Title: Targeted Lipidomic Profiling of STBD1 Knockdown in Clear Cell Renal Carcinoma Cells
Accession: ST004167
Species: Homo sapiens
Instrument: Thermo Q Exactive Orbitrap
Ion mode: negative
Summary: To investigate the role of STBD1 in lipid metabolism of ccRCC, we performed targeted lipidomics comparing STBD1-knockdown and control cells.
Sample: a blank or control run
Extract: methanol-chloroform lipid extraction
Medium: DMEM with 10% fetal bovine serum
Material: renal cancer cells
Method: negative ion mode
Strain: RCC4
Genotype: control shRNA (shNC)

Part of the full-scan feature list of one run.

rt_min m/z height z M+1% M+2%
10.52 934.655 3.1e4 - - -
10.52 265.851 2.5e4 - - -
10.52 572.852 1.5e4 - - -
10.55 838.516 8.1e4 1 53 25
10.55 803.629 7.4e4 1 54 -
10.55 908.638 7.3e4 1 66 21
10.55 906.506 5.7e4 1 35 -
10.55 1014.710 5.4e4 1 72 -
10.55 656.886 2.9e4 - - -
10.55 828.491 2.9e4 - - -
10.55 871.619 2.5e4 - - -
10.55 341.270 2.0e4 - - -
10.55 1042.485 2.0e4 - - -
10.55 934.532 1.6e4 - - -
10.55 253.144 1.5e4 - - -
10.58 598.542 9.1e4 - - -
10.58 1010.553 6.3e4 1 46 -
10.58 760.504 3.5e4 - - -
10.58 1078.540 3.3e4 - - -
10.58 655.497 3.3e4 - - -
10.58 864.538 2.8e4 - - -
10.58 798.563 2.3e4 - - -
10.58 878.511 2.3e4 - - -
10.58 797.569 1.8e4 - - -
10.58 866.548 1.3e4 - - -
10.58 277.145 1.3e4 - - -
10.61 888.535 7.6e4 1 49 -
10.61 956.522 4.0e4 1 50 -
10.61 1212.379 3.5e4 - - -
10.61 988.695 2.8e4 - - -
10.61 267.848 2.1e4 - - -
10.61 879.513 2.0e4 - - -
10.61 331.177 1.7e4 - - -
10.61 299.002 1.7e4 - - -
10.61 468.897 1.6e4 - - -
10.61 257.939 1.5e4 - - -
10.61 309.171 1.5e4 - - -
10.61 522.196 1.3e4 - - -
10.61 280.938 1.1e4 - - -
10.63 846.563 7.0e4 1 58 -
10.63 914.551 4.1e4 - - -
10.63 746.571 3.2e4 - - -
10.63 306.938 2.9e4 - - -
10.63 1121.543 2.4e4 - - -
10.63 863.562 2.0e4 - - -
10.63 303.092 1.9e4 - - -
10.63 1004.539 1.6e4 - - -
10.63 328.904 1.5e4 - - -
10.63 271.007 1.4e4 - - -
10.63 206.082 1.1e4 - - -
10.66 1030.552 7.4e4 1 47 -
10.66 1166.527 3.9e4 1 58 -
10.66 229.920 3.8e4 - - -
10.66 946.586 3.6e4 1 63 -
10.66 1159.509 3.3e4 - - -
10.66 231.871 2.8e4 - - -
10.66 607.525 2.7e4 - - -
10.66 1052.548 2.6e4 - - -
10.66 1091.521 2.3e4 1 70 -
10.66 299.961 2.1e4 - - -
10.66 1308.519 2.0e4 - - -
10.66 214.145 2.0e4 - - -
10.66 502.138 1.8e4 - - -
10.66 368.268 1.7e4 - - -
10.66 1043.528 1.7e4 - - -
10.66 980.539 1.6e4 - - -
10.66 239.165 1.4e4 - - -
10.66 1150.548 1.4e4 - - -
10.66 435.895 1.2e4 - - -
10.68 962.565 8.5e4 1 40 -
10.68 849.598 8.1e4 1 65 -
10.68 829.645 6.8e4 1 58 -
10.68 1620.216 5.6e4 1 61 -
10.68 836.541 5.2e4 - - -
10.68 916.578 4.7e4 - - -
10.68 923.648 4.1e4 1 46 -
10.68 985.570 4.0e4 1 54 -
10.68 984.563 3.8e4 - - -
10.68 884.570 3.6e4 1 73 -
10.68 249.138 3.5e4 - - -
10.68 1096.528 3.4e4 - - -
10.68 1240.532 3.4e4 - - -
10.68 248.810 3.3e4 - - -
10.68 1688.202 3.2e4 1 112 79
10.68 904.531 2.8e4 - - -
10.68 1756.189 2.4e4 - - -
10.68 1230.502 2.4e4 - - -
10.68 952.563 2.4e4 - - -
10.68 1365.976 2.2e4 - - -
10.68 512.167 2.1e4 - - -
10.68 1088.510 1.7e4 - - -
10.68 1130.572 1.7e4 - - -
10.68 991.636 1.6e4 - - -
10.68 225.960 1.5e4 - - -
10.68 221.082 1.5e4 - - -
10.71 994.599 9.1e4 1 70 -
10.71 1026.541 8.8e4 1 62 40
10.71 1172.544 7.8e4 1 51 -
10.71 1094.528 6.6e4 - - -
10.71 917.583 6.3e4 1 66 -
